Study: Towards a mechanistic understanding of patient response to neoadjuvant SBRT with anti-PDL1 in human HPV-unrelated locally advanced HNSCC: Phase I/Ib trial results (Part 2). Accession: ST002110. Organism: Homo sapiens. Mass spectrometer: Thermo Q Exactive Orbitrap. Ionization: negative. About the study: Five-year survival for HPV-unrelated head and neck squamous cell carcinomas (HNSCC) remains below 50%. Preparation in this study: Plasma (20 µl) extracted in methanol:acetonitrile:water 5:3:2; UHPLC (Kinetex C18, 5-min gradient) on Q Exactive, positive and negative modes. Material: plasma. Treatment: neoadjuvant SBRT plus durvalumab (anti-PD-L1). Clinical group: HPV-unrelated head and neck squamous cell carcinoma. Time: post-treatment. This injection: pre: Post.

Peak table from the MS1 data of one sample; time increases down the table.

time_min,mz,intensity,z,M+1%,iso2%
0.67,438.946,8.4e4,-,-,-
0.67,322.914,7.8e4,-,-,-
0.67,302.971,7.1e4,-,-,-
0.67,377.008,6.3e4,-,-,-
0.67,102.055,1.5e5,-,-,-
0.67,222.049,7.7e4,-,-,-
0.68,183.027,2.1e5,-,-,-
0.68,194.045,1.9e5,-,-,-
0.68,159.065,1.9e5,-,-,-
0.68,934.725,1.8e5,-,-,-
0.68,296.135,1.8e5,-,-,-
0.68,182.027,1.7e5,-,-,-
0.68,738.708,1.6e5,-,-,-
0.68,724.775,1.6e5,-,-,-
0.68,696.723,1.5e5,-,-,-
0.68,185.081,1.4e5,-,-,-
0.68,219.033,1.4e5,-,-,-
0.68,188.001,1.4e5,-,-,-
0.68,229.108,1.2e5,-,-,-
0.68,311.071,1.1e5,-,-,-
0.68,416.056,1.1e5,-,-,-
0.68,217.108,1.1e5,-,-,-
0.68,120.011,9.3e4,-,-,-
0.68,155.001,8.7e4,-,-,-
0.68,476.078,8.4e4,-,-,-
0.68,159.893,6.4e4,-,-,-
0.68,295.807,5.6e4,-,-,-
0.68,800.709,5.1e4,-,-,-
0.69,165.031,2.1e5,-,-,-
0.69,266.062,2.0e5,-,-,-
0.69,920.710,2.0e5,-,-,-
0.69,187.097,1.9e5,-,-,-
0.69,353.083,1.9e5,-,-,-
0.69,238.077,1.8e5,-,-,-
0.69,205.035,1.7e5,-,-,-
0.69,866.738,1.7e5,-,-,-
0.69,462.063,1.7e5,-,-,-
0.69,594.749,1.6e5,-,-,-
0.69,830.741,1.6e5,-,-,-
0.69,298.000,1.6e5,-,-,-
0.69,172.990,1.5e5,-,-,-
0.69,221.066,1.5e5,-,-,-
0.69,407.055,1.4e5,-,-,-
0.69,276.000,1.4e5,-,-,-
0.69,334.050,1.3e5,-,-,-
0.69,100.021,1.2e5,-,-,-
0.69,252.046,1.1e5,-,-,-
0.69,245.078,1.1e5,-,-,-
0.69,320.034,9.3e4,-,-,-
0.69,884.712,9.0e4,-,-,-
0.69,280.078,8.9e4,-,-,-
0.69,408.091,8.4e4,-,-,-
0.69,760.690,7.3e4,-,-,-
0.69,484.043,5.8e4,-,-,-
0.69,367.098,5.7e4,-,-,-
0.69,530.050,5.5e4,-,-,-
0.69,503.074,5.0e4,-,-,-
0.69,130.943,1.6e5,-,-,-
0.69,91.029,1.4e5,-,-,-
0.69,718.706,1.2e5,-,-,-
0.69,421.070,1.1e5,-,-,-
0.69,786.694,1.0e5,-,-,-
0.69,948.740,7.5e4,-,-,-
0.69,85.039,6.8e4,-,-,-
0.69,273.023,3.7e4,-,-,-
0.70,906.694,1.9e5,-,-,-
0.70,232.059,1.4e5,-,-,-
0.70,974.681,8.5e4,-,-,-
0.70,402.037,5.3e4,-,-,-
0.70,374.014,5.2e4,-,-,-
0.70,606.962,4.6e4,-,-,-
0.71,698.932,1.9e5,-,-,-
0.71,658.976,1.9e5,1,21,-
0.71,712.948,1.4e5,-,-,-
0.71,496.928,1.2e5,-,-,-
0.71,766.920,1.2e5,-,-,-
0.71,672.992,1.1e5,-,-,-
0.71,359.999,1.1e5,-,-,-
0.71,360.953,1.1e5,-,-,-
0.71,428.940,1.1e5,-,-,-
0.71,470.925,9.9e4,-,-,-
0.71,442.956,9.8e4,-,-,-
0.71,322.932,8.8e4,-,-,-
0.71,578.931,8.7e4,-,-,-
0.71,726.964,8.5e4,-,-,-
0.71,374.969,7.7e4,-,-,-
0.71,794.951,6.7e4,-,-,-
0.71,552.928,6.7e4,-,-,-
0.71,524.959,6.7e4,-,-,-
0.71,416.953,6.7e4,-,-,-
0.71,592.946,6.1e4,-,-,-
0.71,620.915,6.0e4,-,-,-
0.71,469.029,6.0e4,-,-,-
0.71,740.979,6.0e4,-,-,-
0.71,306.981,5.1e4,-,-,-
0.71,390.919,4.8e4,-,-,-
0.71,156.990,4.7e4,-,-,-
0.71,336.947,4.6e4,-,-,-
0.71,660.934,4.4e4,-,-,-
0.71,377.007,4.1e4,-,-,-
0.71,388.984,4.1e4,-,-,-
0.71,588.934,3.9e4,-,-,-
0.71,687.007,3.9e4,-,-,-
0.71,742.875,3.4e4,-,-,-
0.71,418.950,2.8e4,-,-,-
0.71,756.891,2.7e4,-,-,-
0.72,564.915,9.8e4,-,-,-
0.72,510.943,9.0e4,-,-,-
0.72,362.992,7.2e4,-,-,-
0.72,834.907,6.6e4,-,-,-
0.72,484.941,5.9e4,-,-,-
0.72,254.944,5.2e4,-,-,-
0.72,566.943,3.7e4,-,-,-
0.72,202.949,3.0e4,-,-,-
0.72,524.897,1.3e5,-,-,-
0.72,414.925,1.2e5,-,-,-
0.72,592.884,9.4e4,-,-,-
0.72,538.912,8.5e4,-,-,-
0.72,820.892,7.5e4,-,-,-
0.72,646.919,7.1e4,-,-,-
0.72,271.070,5.6e4,-,-,-
0.72,688.904,3.2e4,-,-,-
0.72,404.935,2.9e4,-,-,-
0.72,536.929,2.5e4,-,-,-
0.73,752.904,1.5e5,-,-,-
0.73,346.937,1.4e5,-,-,-
0.73,213.085,1.2e5,-,-,-
0.73,632.903,8.0e4,-,-,-
0.73,181.976,7.9e4,-,-,-
0.73,780.936,7.7e4,-,-,-
0.73,806.877,6.9e4,-,-,-
0.73,606.900,6.8e4,-,-,-
0.73,660.873,6.7e4,-,-,-
0.73,292.966,6.3e4,-,-,-
0.73,444.891,6.1e4,-,-,-
0.73,700.890,5.5e4,-,-,-
0.73,674.888,5.4e4,-,-,-
0.73,589.901,5.0e4,-,-,-
0.73,281.073,4.1e4,-,-,-
0.73,468.943,3.8e4,-,-,-
0.73,268.942,3.7e4,-,-,-
0.73,150.066,3.7e4,-,-,-
0.73,836.864,3.5e4,-,-,-
0.73,699.935,3.5e4,-,-,-
0.73,888.879,3.1e4,-,-,-
0.73,580.866,3.1e4,-,-,-
0.73,796.847,3.0e4,-,-,-
0.73,810.862,2.7e4,-,-,-
0.73,428.962,2.4e4,-,-,-
0.74,738.889,1.6e5,-,-,-
0.74,482.912,1.5e5,-,-,-
0.74,170.118,1.4e5,-,-,-
0.74,618.888,9.1e4,-,-,-
0.74,535.929,7.1e4,-,-,-
0.74,728.860,3.7e4,-,-,-
0.74,710.896,2.6e4,-,-,-
0.74,662.868,1.9e4,-,-,-
0.75,656.885,2.1e5,1,13,-
0.75,348.976,2.1e5,-,-,-
0.75,114.988,1.9e5,-,-,-
0.75,332.922,1.7e5,-,-,-
0.75,468.897,1.7e5,-,-,-
0.75,400.909,1.6e5,-,-,-
0.75,442.894,1.6e5,-,-,-
0.75,308.916,1.4e5,-,-,-
0.75,128.958,1.4e5,-,-,-
0.75,510.881,1.4e5,-,-,-
0.75,264.934,1.4e5,-,-,-
0.75,550.900,1.4e5,-,-,-
0.75,536.884,1.2e5,-,-,-
0.75,724.872,1.2e5,-,-,-
0.75,467.942,1.2e5,-,-,-
0.75,187.006,1.2e5,-,-,-
0.75,506.933,1.1e5,-,-,-
0.75,199.069,1.1e5,-,-,-
0.75,604.872,9.5e4,-,-,-
0.75,578.869,9.0e4,-,-,-
0.75,376.903,8.7e4,-,-,-
0.75,278.950,8.6e4,-,-,-
0.75,322.914,8.2e4,-,-,-
0.75,686.875,7.8e4,-,-,-
0.75,754.862,6.7e4,-,-,-
0.75,574.921,6.5e4,-,-,-
0.75,672.859,6.2e4,-,-,-
0.75,646.857,5.8e4,-,-,-
0.75,360.974,5.1e4,-,-,-
0.75,722.894,4.6e4,-,-,-
0.75,642.909,4.4e4,-,-,-
0.75,512.878,4.3e4,-,-,-
0.75,349.060,4.1e4,-,-,-
0.75,270.975,4.0e4,-,-,-
0.75,714.844,3.8e4,-,-,-
0.75,335.045,3.7e4,-,-,-
0.75,182.976,3.6e4,-,-,-
0.75,274.972,3.5e4,-,-,-
0.75,296.890,3.5e4,-,-,-
0.75,526.856,3.5e4,-,-,-
0.75,378.919,3.5e4,-,-,-
0.75,322.893,2.9e4,-,-,-
0.75,608.858,2.8e4,-,-,-
0.75,752.820,2.8e4,-,-,-
0.75,338.962,2.7e4,-,-,-
0.75,310.931,2.6e4,-,-,-
0.75,132.922,2.6e4,-,-,-
0.75,822.847,2.6e4,-,-,-
0.75,912.838,2.5e4,-,-,-
0.75,109.985,2.3e4,-,-,-
0.76,762.850,7.6e4,-,-,-
0.76,242.943,4.8e4,-,-,-
0.76,256.959,4.7e4,-,-,-
0.76,830.836,4.1e4,-,-,-
0.76,390.901,3.4e4,-,-,-
0.76,392.934,2.8e4,-,-,-
0.76,790.881,2.5e4,-,-,-
0.76,428.916,2.4e4,-,-,-
0.76,558.887,1.9e5,1,12,-
0.76,438.945,1.9e5,-,-,-
0.76,626.875,1.3e5,-,-,-
0.76,504.915,1.3e5,-,-,-
0.76,572.903,1.2e5,-,-,-
0.76,640.890,1.1e5,-,-,-
0.76,694.862,1.1e5,-,-,-
0.76,708.877,1.1e5,-,-,-
0.76,436.928,1.1e5,-,-,-
0.76,492.916,7.0e4,-,-,-
0.76,776.866,6.7e4,-,-,-
0.76,586.918,5.1e4,-,-,-
0.76,616.846,5.1e4,-,-,-
0.76,518.930,4.8e4,-,-,-
0.76,844.853,4.3e4,-,-,-
0.76,642.849,3.9e4,-,-,-
0.76,360.929,3.5e4,-,-,-
0.76,654.906,3.2e4,-,-,-
0.76,324.946,3.1e4,-,-,-
0.76,710.835,3.1e4,-,-,-
0.76,226.965,3.1e4,-,-,-
0.76,698.847,2.8e4,-,-,-
0.76,680.884,2.7e4,-,-,-
0.76,450.943,2.7e4,-,-,-
0.76,440.901,2.7e4,-,-,-
0.76,528.912,2.5e4,-,-,-
0.76,494.886,2.0e4,-,-,-
0.77,424.928,1.9e5,-,-,-
0.77,548.858,5.4e4,-,-,-
0.77,506.874,4.6e4,-,-,-
0.77,574.861,4.5e4,-,-,-
0.77,414.899,4.0e4,-,-,-
0.77,372.914,3.8e4,-,-,-
0.77,666.868,3.0e4,-,-,-
0.78,368.940,1.0e5,-,-,-
0.78,598.880,5.7e4,-,-,-
0.78,346.912,5.4e4,-,-,-
0.78,480.871,4.8e4,-,-,-
0.78,438.886,3.9e4,-,-,-
0.78,612.896,3.4e4,-,-,-
0.78,173.081,3.2e4,-,-,-
0.78,544.908,3.0e4,-,-,-
0.78,664.851,2.9e4,-,-,-
0.78,382.956,2.9e4,-,-,-
0.78,460.927,2.6e4,-,-,-
0.78,416.896,2.6e4,-,-,-
0.78,318.943,2.2e4,-,-,-
0.78,382.914,1.9e4,-,-,-
0.78,339.067,1.7e5,-,-,-
0.78,462.905,9.7e4,-,-,-
0.78,278.924,9.2e4,-,-,-
0.78,530.892,7.9e4,-,-,-
0.78,210.936,5.5e4,-,-,-
0.78,412.883,5.2e4,-,-,-
0.78,229.019,5.0e4,-,-,-
0.78,370.899,4.5e4,-,-,-
0.78,304.927,4.0e4,-,-,-
0.78,596.864,4.0e4,-,-,-
0.78,181.009,3.0e4,-,-,-
0.78,236.939,2.6e4,-,-,-
0.78,328.944,2.3e4,-,-,-
0.78,546.866,2.0e4,-,-,-
0.78,520.864,1.9e4,-,-,-
0.78,346.893,1.7e4,-,-,-
0.79,115.919,1.1e5,-,-,-
0.79,276.908,1.0e5,-,-,-
0.79,361.049,6.6e4,-,-,-
0.79,344.896,6.6e4,-,-,-
0.79,261.051,4.9e4,-,-,-
0.79,81.033,4.4e4,-,-,-
0.79,209.079,4.2e4,-,-,-
0.79,429.037,3.2e4,-,-,-
0.79,185.081,2.9e4,-,-,-
0.79,348.908,2.2e4,-,-,-
0.79,452.876,2.2e4,-,-,-
0.79,296.963,1.8e4,-,-,-
0.79,263.048,1.7e4,-,-,-
0.79,350.923,1.3e4,-,-,-
0.80,208.920,2.0e5,-,-,-
0.80,167.032,1.9e5,-,-,-
0.80,300.953,1.5e5,-,-,-
0.80,394.917,1.5e5,-,-,-
0.80,392.902,1.2e5,-,-,-
0.80,248.913,1.1e5,-,-,-
0.80,340.946,1.1e5,-,-,-
0.80,234.923,1.1e5,-,-,-
0.80,235.020,9.9e4,-,-,-
0.80,293.062,9.3e4,-,-,-
0.80,128.979,9.3e4,-,-,-
0.80,225.074,8.1e4,-,-,-
0.80,460.889,7.9e4,-,-,-
0.80,302.911,7.3e4,-,-,-
0.80,408.934,6.7e4,-,-,-
0.80,528.876,6.4e4,-,-,-
0.80,316.901,5.4e4,-,-,-
0.80,432.894,5.2e4,-,-,-
0.80,274.916,5.0e4,-,-,-
0.80,342.963,4.8e4,-,-,-
0.80,476.921,4.7e4,-,-,-
0.80,314.927,4.2e4,-,-,-
0.80,250.910,4.2e4,-,-,-
0.80,384.889,4.0e4,-,-,-
0.80,280.921,3.8e4,-,-,-
0.80,500.882,3.8e4,-,-,-
0.80,342.904,3.7e4,-,-,-
0.80,144.922,3.5e4,-,-,-
0.80,382.873,3.3e4,-,-,-
0.80,278.906,3.3e4,-,-,-
0.80,333.055,3.2e4,-,-,-
0.80,282.936,3.1e4,-,-,-
0.80,568.869,3.1e4,-,-,-
0.80,142.995,3.0e4,-,-,-
0.80,498.866,2.9e4,-,-,-
0.80,340.888,2.9e4,-,-,-
0.80,294.940,2.7e4,-,-,-
0.80,410.951,2.7e4,-,-,-
0.80,315.044,2.6e4,-,-,-
0.80,146.982,2.6e4,-,-,-
0.80,296.953,2.4e4,-,-,-
0.80,144.945,2.3e4,-,-,-
0.80,88.976,2.3e4,-,-,-
0.80,197.003,2.2e4,-,-,-
0.80,298.935,2.2e4,-,-,-
0.80,410.891,2.0e4,-,-,-
0.80,272.997,2.0e4,-,-,-
0.80,514.898,1.8e4,-,-,-
0.80,315.924,1.8e4,-,-,-
0.80,358.912,1.8e4,-,-,-
0.80,408.875,1.7e4,-,-,-
0.80,362.924,1.5e4,-,-,-
0.80,430.911,1.5e4,-,-,-
0.80,224.991,1.5e4,-,-,-
0.80,386.885,1.4e4,-,-,-
0.80,212.933,1.3e4,-,-,-
0.80,232.965,2.1e5,-,-,-
0.80,324.914,1.6e5,-,-,-
0.80,166.993,1.6e5,-,-,-
0.80,296.919,1.4e5,-,-,-
0.80,272.958,1.0e5,-,-,-
0.80,230.947,9.9e4,-,-,-
0.80,92.927,8.0e4,-,-,-
0.80,162.967,7.7e4,-,-,-
0.80,364.906,7.6e4,-,-,-
0.80,142.948,5.9e4,-,-,-
0.80,94.924,5.6e4,-,-,-
0.80,168.972,5.1e4,-,-,-
0.80,210.918,5.1e4,-,-,-
0.80,206.928,4.9e4,-,-,-
0.80,338.930,4.8e4,-,-,-
0.80,314.885,4.2e4,-,-,-
0.80,406.917,3.6e4,-,-,-
0.80,430.879,3.4e4,-,-,-
0.80,232.944,3.3e4,-,-,-
0.80,272.901,3.0e4,-,-,-
0.80,314.969,3.0e4,-,-,-
0.80,247.056,2.8e4,-,-,-
0.80,290.924,2.7e4,-,-,-
0.80,246.981,2.6e4,-,-,-
0.80,331.039,2.6e4,-,-,-
0.80,118.968,2.6e4,-,-,-
0.80,230.986,2.5e4,-,-,-
0.80,115.000,2.3e4,-,-,-
0.80,474.904,2.3e4,-,-,-
0.80,318.898,2.2e4,-,-,-
0.80,176.975,2.0e4,-,-,-
0.80,168.951,1.8e4,-,-,-
0.80,468.855,1.7e4,-,-,-
0.80,312.893,1.7e4,-,-,-
0.80,332.934,1.4e4,-,-,-
0.81,256.927,2.1e5,-,-,-
0.81,150.961,9.6e4,-,-,-
0.81,74.960,7.1e4,-,-,-
0.81,71.012,4.8e4,-,-,-
0.81,144.974,4.6e4,-,-,-
0.81,118.950,4.5e4,-,-,-
0.81,402.883,3.1e4,-,-,-
0.81,76.957,2.6e4,-,-,-
0.81,226.931,2.4e4,-,-,-
0.81,244.963,2.1e4,-,-,-
0.82,352.862,2.9e4,-,-,-
0.83,400.868,4.3e4,-,-,-
0.83,202.952,1.1e4,-,-,-
0.83,188.939,1.9e5,-,-,-
0.83,274.977,1.0e5,-,-,-
0.83,294.903,8.0e4,-,-,-
